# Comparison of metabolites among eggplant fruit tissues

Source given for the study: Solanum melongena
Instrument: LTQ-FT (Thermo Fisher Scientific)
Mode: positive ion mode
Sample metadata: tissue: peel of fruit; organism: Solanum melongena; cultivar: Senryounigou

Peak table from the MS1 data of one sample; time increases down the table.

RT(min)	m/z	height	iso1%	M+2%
41.80	934.646	3.1e3	-	-
41.80	850.545	2.4e3	34	-
41.80	762.529	2.1e3	-	-
41.80	726.508	2.0e3	64	-
41.80	1123.734	1.5e3	-	-
41.80	575.503	1.1e3	-	-
41.80	1132.613	9.4e2	-	-
41.80	724.423	7.3e2	-	-
41.80	377.044	7.1e2	-	-
41.80	540.593	6.9e2	-	-
41.84	685.481	3.4e3	-	-
41.84	741.527	2.0e3	-	-
41.84	378.016	1.9e3	-	-
41.84	266.232	1.3e3	-	-
41.84	810.873	1.3e3	-	-
41.84	593.514	1.3e3	-	-
41.84	583.439	1.2e3	-	-
41.84	707.445	9.4e2	-	-
41.84	378.050	7.5e2	-	-
41.84	1103.755	6.1e2	-	-
41.89	469.354	2.3e3	-	-
41.89	304.634	1.2e3	-	-
41.89	708.436	7.9e2	-	-
41.89	1124.764	7.5e2	-	-
41.89	626.280	7.4e2	-	-
41.89	610.268	7.2e2	-	-
41.89	729.528	6.0e2	-	-
41.89	540.626	5.9e2	-	-
41.89	610.248	4.5e2	-	-
41.93	747.518	2.2e3	-	-
41.93	763.532	1.0e3	-	-
41.93	756.554	9.2e2	-	-
41.93	552.355	7.3e2	-	-
41.93	188.017	6.2e2	-	-
41.98	709.481	3.9e3	-	-
41.98	708.421	6.6e2	-	-
41.98	740.490	5.4e2	-	-
42.02	433.229	7.7e2	-	-
42.06	482.324	1.3e3	-	-
42.06	609.230	1.2e3	-	-
